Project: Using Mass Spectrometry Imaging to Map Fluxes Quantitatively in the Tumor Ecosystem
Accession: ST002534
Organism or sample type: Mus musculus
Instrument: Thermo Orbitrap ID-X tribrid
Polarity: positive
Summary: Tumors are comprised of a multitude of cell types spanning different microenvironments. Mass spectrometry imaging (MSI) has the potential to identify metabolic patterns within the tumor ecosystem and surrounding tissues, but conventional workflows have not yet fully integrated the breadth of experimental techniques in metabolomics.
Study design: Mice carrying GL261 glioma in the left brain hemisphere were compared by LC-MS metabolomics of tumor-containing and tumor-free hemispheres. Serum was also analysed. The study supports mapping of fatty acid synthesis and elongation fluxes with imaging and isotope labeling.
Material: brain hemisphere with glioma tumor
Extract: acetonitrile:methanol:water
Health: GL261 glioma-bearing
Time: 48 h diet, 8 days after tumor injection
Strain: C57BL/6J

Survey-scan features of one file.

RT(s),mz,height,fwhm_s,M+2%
286,123.055,5.5e4,17,-
286,148.097,4.5e4,15,-
286,457.112,4.0e4,9,-
286,235.913,2.7e4,24,-
286,308.091,2.4e4,19,-
286,243.109,1.7e4,13,-
288,118.085,5.1e4,9,-
288,116.143,3.3e4,22,-
290,360.355,3.5e4,9,-
290,84.081,2.9e4,7,-
290,73.084,1.2e4,11,-
290,364.321,1.1e4,13,-
292,130.085,6.3e4,13,-
294,160.096,5.4e4,7,-
294,105.045,4.6e4,21,-
294,103.956,1.7e4,15,-
294,163.071,1.6e4,11,-
294,290.160,1.5e4,13,-
294,217.154,1.1e4,7,-
294,276.232,1.0e4,9,-
294,196.097,1.0e4,9,-
294,86.060,9.8e3,11,-
294,129.102,7.2e3,15,-
296,114.066,6.8e4,21,-
296,334.274,5.5e4,24,-
296,136.062,4.0e4,15,-
296,137.046,3.9e4,11,-
296,80.049,3.4e4,15,-
296,367.143,2.5e4,9,-
296,123.964,2.2e4,13,-
296,158.154,2.0e4,24,-
296,145.134,2.0e4,7,-
296,114.091,1.8e4,9,-
296,100.076,1.6e4,21,-
296,196.063,1.5e4,7,-
296,103.075,1.1e4,26,-
296,198.124,1.1e4,9,-
296,147.984,9.6e3,13,-
298,95.060,1.6e4,13,-
299,786.164,6.4e4,13,-
299,240.109,4.4e4,11,-
299,306.048,1.4e4,11,-
299,132.056,1.1e4,13,-
299,123.080,1.1e4,28,-
299,176.128,1.0e4,9,-
299,89.060,9.5e3,19,-
299,141.999,9.3e3,9,-
299,163.133,6.0e3,17,-
301,93.040,2.2e4,7,-
301,456.883,1.3e4,15,-
303,104.037,3.3e4,13,-
303,116.077,2.9e4,13,-
303,98.984,1.3e4,11,-
303,247.129,9.6e3,23,-
303,362.086,9.2e3,11,-
303,116.061,7.4e3,13,-
305,231.134,6.0e4,9,-
305,219.019,4.8e4,11,-
305,117.068,3.7e4,15,-
305,327.159,3.4e4,15,-
305,588.111,3.3e4,11,-
305,136.062,3.2e4,8,-
305,194.048,2.4e4,11,-
305,121.086,1.7e4,21,-
305,731.240,1.7e4,11,-
305,138.053,1.6e4,9,-
305,93.045,1.1e4,17,-
305,103.131,8.4e3,13,-
307,269.040,6.2e4,11,-
307,362.121,5.0e4,9,-
307,116.067,4.7e4,9,-
307,203.139,2.7e4,9,-
307,221.017,2.0e4,11,-
307,193.082,6.9e3,11,-
307,234.108,6.0e3,11,-
309,146.080,3.1e4,15,-
309,130.159,2.0e4,17,-
309,173.021,2.0e4,9,-
309,291.022,1.2e4,11,-
309,118.123,5.2e3,8,-
311,98.984,6.7e4,9,-
311,127.073,4.8e4,28,-
311,123.055,3.1e4,17,-
311,242.066,2.7e4,11,-
311,93.040,2.2e4,21,-
311,88.112,2.2e4,19,-
311,116.143,1.6e4,17,-
311,90.091,1.5e4,19,-
311,264.048,1.1e4,11,-
311,131.118,9.2e3,9,-
311,105.954,6.3e3,17,-
313,190.144,3.1e4,11,-
313,100.076,2.4e4,9,-
313,284.094,1.7e4,13,-
313,153.041,1.6e4,9,-
313,145.134,1.5e4,11,-
313,200.234,1.4e4,21,-
313,114.091,1.4e4,17,-
313,275.135,1.2e4,8,-
313,222.998,1.0e4,8,-
